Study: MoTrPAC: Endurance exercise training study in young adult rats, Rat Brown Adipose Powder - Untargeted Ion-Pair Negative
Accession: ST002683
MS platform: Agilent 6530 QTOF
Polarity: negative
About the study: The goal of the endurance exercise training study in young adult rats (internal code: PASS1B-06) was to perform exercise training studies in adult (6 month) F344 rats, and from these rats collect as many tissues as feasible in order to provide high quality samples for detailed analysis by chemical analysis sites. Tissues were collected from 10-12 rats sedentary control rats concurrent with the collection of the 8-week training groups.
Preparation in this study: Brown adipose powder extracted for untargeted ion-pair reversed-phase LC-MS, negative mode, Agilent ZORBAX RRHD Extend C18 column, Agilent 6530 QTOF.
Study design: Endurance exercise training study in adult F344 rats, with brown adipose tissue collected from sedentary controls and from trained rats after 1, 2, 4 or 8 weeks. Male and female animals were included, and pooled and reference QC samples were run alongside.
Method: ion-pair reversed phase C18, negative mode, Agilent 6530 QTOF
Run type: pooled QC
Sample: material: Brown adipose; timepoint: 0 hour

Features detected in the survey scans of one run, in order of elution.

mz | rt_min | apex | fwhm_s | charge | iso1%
111.948 | 1.30 | 2.4e3 | 6 | - | -
242.961 | 1.30 | 1.9e3 | 4 | - | -
174.089 | 1.31 | 7.5e3 | 5 | 1 | 16
427.129 | 1.31 | 5.6e3 | 4 | - | -
466.125 | 1.31 | 5.4e3 | 7 | - | -
511.162 | 1.31 | 5.0e3 | 4 | - | -
131.083 | 1.31 | 4.2e3 | 5 | - | -
119.036 | 1.31 | 4.1e3 | 9 | - | -
527.088 | 1.31 | 3.8e3 | 4 | - | -
1045.010 | 1.31 | 3.1e3 | 5 | - | -
354.152 | 1.31 | 2.5e3 | 5 | - | -
276.988 | 1.31 | 2.4e3 | 6 | - | -
346.094 | 1.31 | 2.3e3 | 5 | - | -
426.133 | 1.31 | 2.3e3 | 4 | - | -
143.036 | 1.31 | 2.2e3 | 6 | - | -
307.115 | 1.31 | 2.2e3 | 7 | - | -
277.059 | 1.33 | 4.4e3 | 4 | - | -
628.177 | 1.33 | 2.9e3 | 4 | - | -
397.117 | 1.33 | 2.9e3 | 4 | - | -
414.140 | 1.33 | 2.8e3 | 4 | - | -
507.149 | 1.33 | 2.3e3 | 4 | - | -
294.121 | 1.35 | 6.6e3 | 4 | - | -
337.096 | 1.35 | 2.4e3 | 4 | - | -
408.134 | 1.35 | 2.2e3 | 5 | - | -
480.179 | 1.35 | 2.2e3 | 4 | - | -
442.192 | 1.35 | 1.9e3 | 4 | - | -
665.214 | 1.36 | 3.0e3 | 5 | 1 | 59
341.110 | 1.38 | 6.9e3 | 4 | - | -
223.084 | 1.38 | 4.2e3 | 4 | - | -
401.131 | 1.39 | 2.1e3 | 4 | - | -
168.044 | 1.41 | 7.4e3 | 14 | - | -
280.141 | 1.41 | 4.8e3 | 4 | - | -
320.076 | 1.41 | 4.2e3 | 5 | - | -
611.145 | 1.41 | 2.1e3 | 12 | - | -
296.135 | 1.43 | 7.7e3 | 9 | 1 | 23
299.139 | 1.43 | 6.0e3 | 5 | 1 | 22
214.182 | 1.43 | 4.9e3 | 7 | - | -
464.098 | 1.43 | 4.8e3 | 5 | - | -
359.158 | 1.43 | 3.5e3 | 5 | - | -
203.092 | 1.43 | 3.3e3 | 9 | - | -
103.041 | 1.43 | 2.9e3 | 7 | - | -
61.989 | 1.43 | 2.7e3 | 48 | - | -
142.999 | 1.43 | 2.6e3 | 10 | - | -
605.118 | 1.43 | 2.6e3 | 8 | - | -
768.116 | 1.43 | 2.2e3 | 5 | - | -
669.142 | 1.43 | 2.2e3 | 7 | - | -
499.136 | 1.43 | 2.1e3 | 9 | - | -
297.051 | 1.43 | 2.1e3 | 7 | - | -
423.153 | 1.43 | 2.1e3 | 6 | - | -
292.034 | 1.44 | 5.6e3 | 10 | - | -
260.150 | 1.44 | 5.3e3 | 7 | - | -
418.136 | 1.44 | 5.2e3 | 8 | 1 | 40
99.010 | 1.44 | 4.7e3 | 8 | - | -
173.010 | 1.44 | 4.7e3 | 12 | - | -
331.119 | 1.44 | 4.6e3 | 7 | - | -
112.988 | 1.44 | 4.4e3 | 8 | - | -
349.093 | 1.44 | 4.0e3 | 6 | - | -
232.012 | 1.44 | 3.8e3 | 11 | - | -
284.091 | 1.44 | 3.4e3 | 6 | - | -
301.152 | 1.44 | 3.3e3 | 6 | - | -
442.075 | 1.44 | 3.1e3 | 11 | - | -
412.117 | 1.44 | 2.9e3 | 7 | - | -
436.109 | 1.44 | 2.8e3 | 10 | - | -
354.107 | 1.44 | 2.8e3 | 8 | - | -
314.026 | 1.44 | 2.2e3 | 16 | - | -
500.139 | 1.44 | 2.2e3 | 9 | - | -
417.134 | 1.44 | 2.2e3 | 6 | - | -
111.009 | 1.44 | 2.0e3 | 9 | - | -
360.074 | 1.44 | 2.0e3 | 8 | - | -
346.058 | 1.44 | 2.0e3 | 15 | - | -
516.104 | 1.44 | 1.9e3 | 9 | - | -
342.153 | 1.44 | 1.9e3 | 7 | - | -
361.078 | 1.46 | 6.2e3 | 10 | - | -
413.122 | 1.46 | 5.1e3 | 7 | - | -
456.040 | 1.46 | 4.4e3 | 11 | 1 | 39
355.059 | 1.46 | 4.1e3 | 10 | - | -
495.125 | 1.46 | 3.6e3 | 7 | - | -
336.136 | 1.46 | 3.4e3 | 7 | - | -
383.057 | 1.46 | 3.3e3 | 11 | - | -
437.063 | 1.46 | 3.3e3 | 10 | - | -
431.094 | 1.46 | 3.0e3 | 6 | - | -
494.120 | 1.46 | 3.0e3 | 6 | - | -
129.020 | 1.46 | 2.9e3 | 11 | - | -
313.011 | 1.46 | 2.3e3 | 12 | - | -
515.097 | 1.46 | 2.3e3 | 7 | - | -
444.078 | 1.46 | 2.3e3 | 9 | - | -
982.992 | 1.46 | 2.3e3 | 39 | - | -
374.037 | 1.48 | 5.0e3 | 11 | - | -
438.068 | 1.48 | 4.7e3 | 11 | - | -
377.041 | 1.48 | 3.9e3 | 10 | 1 | 33
395.014 | 1.48 | 2.8e3 | 10 | - | -
538.040 | 1.48 | 2.6e3 | 12 | - | -
532.028 | 1.48 | 2.2e3 | 10 | - | -
541.047 | 1.48 | 2.2e3 | 10 | - | -
294.031 | 1.48 | 2.0e3 | 11 | - | -
343.162 | 1.48 | 1.9e3 | 7 | - | -
432.050 | 1.48 | 1.9e3 | 10 | - | -
459.045 | 1.49 | 3.9e3 | 12 | - | -
362.081 | 1.49 | 3.0e3 | 9 | - | -
513.096 | 1.49 | 2.7e3 | 9 | - | -
450.020 | 1.49 | 2.4e3 | 12 | - | -
520.072 | 1.49 | 2.3e3 | 8 | - | -
376.034 | 1.49 | 2.2e3 | 12 | - | -
464.058 | 1.49 | 1.9e3 | 10 | - | -
540.042 | 1.51 | 1.9e3 | 11 | - | -
422.052 | 1.53 | 2.0e3 | 13 | - | -
465.059 | 1.54 | 2.0e3 | 8 | - | -
627.096 | 1.56 | 2.7e3 | 9 | - | -
477.018 | 1.56 | 2.1e3 | 12 | - | -
304.018 | 1.58 | 4.6e3 | 16 | - | -
486.077 | 1.58 | 2.6e3 | 12 | 1 | 43
405.080 | 1.58 | 1.9e3 | 16 | - | -
222.015 | 1.59 | 6.9e3 | 20 | - | -
563.983 | 1.59 | 2.6e3 | 12 | - | -
649.077 | 1.59 | 2.0e3 | 15 | - | -
298.001 | 1.61 | 4.6e3 | 17 | - | -
257.948 | 1.61 | 2.3e3 | 7 | - | -
406.999 | 1.61 | 2.0e3 | 9 | - | -
487.994 | 1.61 | 1.9e3 | 15 | - | -
281.031 | 1.63 | 4.6e3 | 8 | - | -
466.014 | 1.63 | 4.5e3 | 10 | - | -
337.956 | 1.63 | 4.3e3 | 15 | - | -
378.999 | 1.63 | 4.3e3 | 7 | - | -
422.963 | 1.63 | 4.2e3 | 10 | - | -
461.002 | 1.63 | 2.8e3 | 13 | 1 | 38
542.001 | 1.63 | 2.8e3 | 7 | - | -
422.993 | 1.63 | 2.4e3 | 12 | - | -
239.938 | 1.63 | 2.2e3 | 7 | - | -
503.962 | 1.63 | 2.2e3 | 14 | - | -
601.015 | 1.63 | 2.1e3 | 8 | - | -
400.981 | 1.64 | 6.4e3 | 14 | - | -
444.032 | 1.64 | 5.2e3 | 9 | - | -
255.952 | 1.64 | 3.8e3 | 14 | - | -
385.014 | 1.64 | 3.6e3 | 11 | 1 | 34
339.951 | 1.64 | 2.8e3 | 13 | - | -
459.999 | 1.64 | 2.6e3 | 12 | - | -
383.098 | 1.64 | 2.4e3 | 6 | - | -
380.003 | 1.64 | 2.4e3 | 17 | - | -
607.033 | 1.64 | 2.1e3 | 8 | - | -
499.958 | 1.64 | 1.9e3 | 13 | - | -
326.001 | 1.66 | 5.2e3 | 26 | - | -
395.969 | 1.66 | 3.3e3 | 8 | - | -
495.945 | 1.66 | 3.1e3 | 13 | 1 | 51
501.961 | 1.66 | 3.1e3 | 17 | - | -
413.942 | 1.66 | 2.2e3 | 17 | - | -
481.984 | 1.66 | 2.0e3 | 10 | - | -
585.963 | 1.66 | 2.0e3 | 14 | - | -
243.061 | 1.68 | 3.2e3 | 10 | - | -
419.959 | 1.69 | 3.9e3 | 18 | - | -
577.947 | 1.69 | 2.7e3 | 13 | - | -
477.972 | 1.69 | 2.7e3 | 42 | - | -
483.988 | 1.71 | 4.2e3 | 31 | - | -
659.947 | 1.71 | 2.5e3 | 32 | - | -
598.952 | 1.71 | 2.2e3 | 6 | - | -
583.965 | 1.73 | 2.1e3 | 16 | - | -
478.976 | 1.73 | 2.0e3 | 13 | - | -
116.972 | 1.74 | 2.9e3 | 21 | - | -
512.026 | 1.76 | 2.1e3 | 10 | - | -
393.050 | 1.78 | 3.2e3 | 9 | - | -
476.057 | 1.78 | 2.7e3 | 9 | - | -
523.974 | 1.78 | 2.7e3 | 8 | 1 | 47
605.980 | 1.78 | 2.6e3 | 11 | - | -
491.017 | 1.78 | 2.6e3 | 7 | - | -
328.107 | 1.78 | 2.4e3 | 9 | - | -
572.012 | 1.78 | 2.4e3 | 8 | - | -
409.011 | 1.78 | 2.3e3 | 6 | - | -
655.020 | 1.78 | 2.1e3 | 8 | - | -
665.972 | 1.78 | 1.9e3 | 9 | - | -
235.063 | 1.78 | 1.9e3 | 9 | - | -
617.931 | 1.78 | 1.9e3 | 18 | - | -
488.011 | 1.79 | 6.5e3 | 10 | 1 | 22
477.065 | 1.79 | 5.6e3 | 7 | 1 | 28
324.006 | 1.79 | 5.5e3 | 9 | - | -
395.062 | 1.79 | 5.0e3 | 7 | - | -
375.135 | 1.79 | 4.7e3 | 7 | - | -
311.047 | 1.79 | 4.0e3 | 10 | - | -
263.985 | 1.79 | 3.4e3 | 7 | - | -
559.069 | 1.79 | 3.2e3 | 7 | - | -
628.027 | 1.79 | 3.1e3 | 12 | - | -
577.039 | 1.79 | 2.7e3 | 11 | - | -
206.010 | 1.79 | 2.3e3 | 29 | - | -
287.962 | 1.79 | 2.1e3 | 5 | - | -
413.033 | 1.79 | 2.0e3 | 7 | - | -
634.047 | 1.79 | 2.0e3 | 11 | - | -
735.027 | 1.79 | 1.9e3 | 4 | - | -
319.077 | 1.81 | 6.9e3 | 6 | - | -
406.009 | 1.81 | 6.4e3 | 10 | - | -
464.017 | 1.81 | 4.9e3 | 25 | - | -
394.053 | 1.81 | 4.3e3 | 10 | - | -
312.050 | 1.81 | 3.8e3 | 8 | - | -
565.992 | 1.81 | 3.2e3 | 20 | - | -
286.105 | 1.81 | 3.2e3 | 10 | - | -
588.008 | 1.81 | 2.2e3 | 10 | - | -
401.079 | 1.81 | 2.2e3 | 6 | - | -
430.023 | 1.81 | 2.1e3 | 10 | - | -
653.024 | 1.81 | 2.1e3 | 8 | - | -
482.081 | 1.81 | 2.0e3 | 7 | - | -
681.967 | 1.81 | 2.0e3 | 12 | - | -
659.043 | 1.81 | 2.0e3 | 7 | - | -
558.060 | 1.81 | 1.9e3 | 8 | - | -
552.042 | 1.83 | 5.2e3 | 10 | 1 | 35
645.999 | 1.83 | 4.6e3 | 10 | 1 | 46
563.996 | 1.83 | 4.3e3 | 11 | - | -
570.015 | 1.83 | 4.3e3 | 11 | - | -
481.989 | 1.83 | 4.1e3 | 25 | - | -
546.023 | 1.83 | 3.9e3 | 13 | - | -
408.005 | 1.83 | 3.2e3 | 15 | - | -
495.038 | 1.83 | 2.6e3 | 7 | - | -
523.980 | 1.83 | 2.5e3 | 11 | - | -
506.006 | 1.83 | 2.5e3 | 14 | - | -
687.985 | 1.83 | 2.2e3 | 10 | - | -
233.021 | 1.83 | 2.1e3 | 8 | - | -
663.979 | 1.83 | 1.9e3 | 8 | - | -
652.017 | 1.84 | 2.5e3 | 9 | - | -
599.963 | 1.84 | 2.5e3 | 12 | - | -
728.001 | 1.84 | 2.3e3 | 13 | - | -
567.004 | 1.84 | 2.1e3 | 11 | - | -
594.028 | 1.84 | 2.1e3 | 8 | - | -
483.083 | 1.84 | 1.9e3 | 7 | - | -
517.961 | 1.86 | 2.3e3 | 24 | - | -
93.046 | 1.86 | 2.1e3 | 12 | - | -
550.955 | 1.86 | 1.9e3 | 15 | - | -
143.992 | 1.89 | 5.2e3 | 29 | - | -
492.945 | 1.89 | 3.6e3 | 17 | - | -
368.153 | 1.89 | 2.0e3 | 42 | - | -
237.974 | 1.89 | 2.0e3 | 24 | - | -
494.939 | 1.91 | 3.7e3 | 31 | - | -
436.946 | 1.91 | 3.1e3 | 26 | - | -
368.922 | 1.91 | 3.0e3 | 19 | - | -
235.979 | 1.91 | 2.7e3 | 54 | - | -
641.966 | 1.91 | 2.4e3 | 9 | - | -
238.971 | 1.91 | 2.1e3 | 36 | - | -
340.994 | 1.93 | 5.0e3 | 18 | - | -
576.941 | 1.93 | 4.4e3 | 30 | - | -
469.031 | 1.93 | 3.3e3 | 27 | - | -
223.020 | 1.93 | 3.1e3 | 26 | - | -
552.886 | 1.93 | 2.9e3 | 18 | - | -
475.971 | 1.93 | 2.9e3 | 34 | - | -
522.969 | 1.93 | 2.6e3 | 15 | - | -
528.907 | 1.93 | 2.3e3 | 20 | - | -
740.943 | 1.93 | 2.2e3 | 23 | - | -
484.983 | 1.93 | 2.1e3 | 15 | - | -
628.876 | 1.93 | 2.1e3 | 8 | - | -
575.947 | 1.93 | 1.9e3 | 30 | - | -
382.012 | 1.94 | 3.9e3 | 19 | - | -
410.940 | 1.94 | 3.5e3 | 21 | - | -
540.001 | 1.94 | 2.7e3 | 22 | - | -
452.914 | 1.94 | 2.5e3 | 11 | - | -
370.920 | 1.94 | 2.4e3 | 19 | - | -
762.963 | 1.94 | 2.0e3 | 19 | - | -
296.900 | 1.96 | 5.4e3 | 16 | - | -
598.957 | 1.96 | 4.6e3 | 18 | - | -
550.952 | 1.96 | 2.8e3 | 26 | - | -
785.005 | 1.96 | 2.6e3 | 16 | - | -
554.979 | 1.96 | 2.5e3 | 10 | - | -
798.954 | 1.96 | 2.0e3 | 12 | - | -
505.000 | 1.98 | 4.8e3 | 20 | - | -
518.951 | 1.98 | 3.3e3 | 19 | 1 | 44
698.932 | 1.98 | 2.9e3 | 18 | - | -
270.943 | 1.98 | 2.7e3 | 18 | - | -
660.948 | 1.98 | 2.3e3 | 19 | - | -
634.952 | 1.98 | 2.1e3 | 17 | - | -
621.998 | 1.98 | 2.0e3 | 11 | - | -
390.861 | 1.98 | 1.9e3 | 7 | - | -
422.998 | 1.99 | 6.2e3 | 21 | - | -
560.975 | 1.99 | 3.2e3 | 11 | - | -
796.963 | 1.99 | 3.1e3 | 18 | - | -
440.965 | 1.99 | 2.3e3 | 25 | - | -
792.886 | 1.99 | 2.1e3 | 12 | - | -
672.938 | 1.99 | 2.0e3 | 13 | - | -
774.917 | 1.99 | 2.0e3 | 16 | - | -
432.950 | 1.99 | 2.0e3 | 19 | - | -
474.857 | 1.99 | 2.0e3 | 14 | - | -
678.946 | 1.99 | 2.0e3 | 12 | - | -
482.982 | 2.01 | 6.8e3 | 23 | - | -
714.959 | 2.01 | 4.3e3 | 20 | - | -
644.988 | 2.01 | 3.7e3 | 18 | - | -
650.933 | 2.01 | 3.1e3 | 18 | - | -
722.973 | 2.01 | 3.1e3 | 20 | - | -
610.909 | 2.01 | 2.6e3 | 16 | - | -
636.878 | 2.01 | 2.6e3 | 17 | 1 | 48
556.871 | 2.01 | 2.5e3 | 15 | - | -
376.923 | 2.01 | 2.5e3 | 18 | - | -
478.879 | 2.01 | 2.4e3 | 16 | - | -
744.988 | 2.01 | 2.1e3 | 13 | - | -
690.910 | 2.01 | 2.0e3 | 18 | - | -
212.918 | 2.01 | 2.0e3 | 20 | - | -
520.969 | 2.01 | 2.0e3 | 8 | - | -
232.976 | 2.01 | 2.0e3 | 26 | - | -
387.027 | 2.03 | 6.9e3 | 27 | - | -
516.953 | 2.03 | 6.3e3 | 22 | - | -
378.904 | 2.03 | 4.6e3 | 17 | - | -
632.956 | 2.03 | 4.2e3 | 19 | - | -
658.943 | 2.03 | 3.9e3 | 18 | - | -
616.924 | 2.03 | 3.9e3 | 17 | - | -
450.920 | 2.03 | 3.6e3 | 21 | - | -
374.927 | 2.03 | 3.6e3 | 28 | - | -
559.971 | 2.03 | 3.5e3 | 33 | - | -
600.955 | 2.03 | 2.6e3 | 20 | - | -
756.940 | 2.03 | 2.5e3 | 16 | - | -
714.889 | 2.03 | 2.5e3 | 19 | - | -
403.019 | 2.03 | 2.3e3 | 7 | - | -
654.945 | 2.03 | 1.9e3 | 13 | - | -
572.953 | 2.03 | 1.9e3 | 8 | - | -
694.911 | 2.03 | 1.9e3 | 15 | - | -
416.977 | 2.04 | 6.5e3 | 21 | 1 | 29
498.982 | 2.04 | 6.3e3 | 20 | - | -
574.950 | 2.04 | 6.3e3 | 26 | - | -
305.023 | 2.04 | 6.1e3 | 27 | - | -
532.922 | 2.04 | 4.5e3 | 20 | - | -
614.924 | 2.04 | 4.1e3 | 18 | - | -
703.004 | 2.04 | 4.1e3 | 17 | 1 | 34
414.978 | 2.04 | 3.6e3 | 9 | - | -
662.986 | 2.04 | 3.4e3 | 16 | - | -
352.947 | 2.04 | 3.2e3 | 29 | - | -
738.950 | 2.04 | 3.0e3 | 19 | - | -
587.000 | 2.04 | 3.0e3 | 26 | - | -
332.975 | 2.04 | 3.0e3 | 10 | - | -
632.891 | 2.04 | 3.0e3 | 19 | - | -
412.934 | 2.04 | 2.8e3 | 23 | - | -
680.960 | 2.04 | 2.8e3 | 19 | - | -
596.950 | 2.04 | 2.8e3 | 17 | - | -
210.923 | 2.04 | 2.8e3 | 29 | - | -
578.939 | 2.04 | 2.3e3 | 19 | - | -
572.841 | 2.04 | 2.2e3 | 17 | - | -
416.939 | 2.04 | 2.2e3 | 20 | - | -
293.020 | 2.04 | 2.2e3 | 11 | - | -
220.995 | 2.04 | 2.2e3 | 15 | - | -
428.932 | 2.04 | 2.1e3 | 22 | - | -
718.961 | 2.04 | 2.0e3 | 15 | - | -
435.959 | 2.04 | 2.0e3 | 22 | - | -
540.992 | 2.04 | 1.9e3 | 8 | - | -
231.979 | 2.04 | 1.9e3 | 27 | - | -
626.881 | 2.04 | 1.9e3 | 11 | - | -
682.957 | 2.04 | 1.9e3 | 28 | - | -
476.965 | 2.06 | 6.3e3 | 18 | - | -
397.003 | 2.06 | 5.9e3 | 9 | - | -
510.935 | 2.06 | 5.8e3 | 19 | 1 | 38
135.031 | 2.06 | 5.7e3 | 11 | - | -
592.937 | 2.06 | 5.3e3 | 18 | 1 | 40
580.983 | 2.06 | 4.8e3 | 19 | - | -
394.962 | 2.06 | 4.7e3 | 22 | - | -
696.926 | 2.06 | 3.4e3 | 18 | - | -
534.921 | 2.06 | 3.3e3 | 23 | - | -
478.994 | 2.06 | 3.3e3 | 7 | - | -
564.988 | 2.06 | 3.2e3 | 25 | - | -
396.875 | 2.06 | 3.0e3 | 19 | - | -
456.933 | 2.06 | 2.9e3 | 20 | - | -
634.889 | 2.06 | 2.9e3 | 19 | - | -
496.970 | 2.06 | 2.8e3 | 11 | - | -
572.962 | 2.06 | 2.7e3 | 8 | - | -
618.911 | 2.06 | 2.5e3 | 12 | - | -
472.868 | 2.06 | 2.5e3 | 16 | - | -
314.872 | 2.06 | 2.5e3 | 22 | - | -
652.925 | 2.06 | 2.3e3 | 20 | - | -
710.883 | 2.06 | 2.3e3 | 11 | - | -
878.962 | 2.06 | 2.2e3 | 20 | - | -
636.969 | 2.06 | 2.1e3 | 12 | - | -
590.937 | 2.06 | 2.0e3 | 14 | - | -
816.929 | 2.06 | 2.0e3 | 9 | - | -
718.888 | 2.06 | 2.0e3 | 5 | - | -
796.887 | 2.06 | 1.9e3 | 16 | - | -
558.968 | 2.08 | 7.1e3 | 20 | 1 | 36
562.987 | 2.08 | 7.0e3 | 21 | - | -
434.950 | 2.08 | 6.5e3 | 29 | - | -
720.976 | 2.08 | 5.6e3 | 17 | 1 | 35
656.953 | 2.08 | 5.1e3 | 19 | 1 | 35
492.954 | 2.08 | 4.9e3 | 12 | - | -
627.018 | 2.08 | 4.8e3 | 18 | - | -
218.007 | 2.08 | 4.0e3 | 25 | - | -
321.019 | 2.08 | 3.6e3 | 10 | - | -
334.975 | 2.08 | 3.6e3 | 15 | - | -
614.984 | 2.08 | 3.5e3 | 18 | - | -
368.919 | 2.08 | 3.4e3 | 11 | - | -
490.964 | 2.08 | 3.3e3 | 9 | - | -
696.989 | 2.08 | 3.3e3 | 16 | - | -
674.938 | 2.08 | 3.2e3 | 18 | - | -
250.973 | 2.08 | 3.1e3 | 10 | - | -
734.928 | 2.08 | 3.1e3 | 17 | 1 | 63
802.975 | 2.08 | 2.8e3 | 19 | - | -
410.946 | 2.08 | 2.7e3 | 6 | - | -
452.921 | 2.08 | 2.7e3 | 10 | - | -
460.911 | 2.08 | 2.6e3 | 13 | - | -
692.912 | 2.08 | 2.6e3 | 18 | - | -
639.971 | 2.08 | 2.6e3 | 12 | - | -
578.947 | 2.08 | 2.5e3 | 10 | - | -
454.903 | 2.08 | 2.4e3 | 16 | - | -
514.950 | 2.08 | 2.4e3 | 16 | - | -
628.881 | 2.08 | 2.4e3 | 8 | - | -
252.969 | 2.08 | 2.1e3 | 16 | - | -
620.937 | 2.08 | 2.1e3 | 10 | - | -
546.018 | 2.08 | 2.1e3 | 8 | - | -
232.998 | 2.08 | 2.0e3 | 9 | - | -
281.997 | 2.08 | 1.9e3 | 14 | - | -
772.913 | 2.08 | 1.9e3 | 19 | - | -
730.840 | 2.08 | 1.9e3 | 11 | - | -
550.890 | 2.09 | 4.0e3 | 20 | - | -
732.933 | 2.09 | 3.1e3 | 27 | - | -
370.923 | 2.09 | 2.9e3 | 8 | - | -
536.906 | 2.09 | 2.7e3 | 13 | - | -
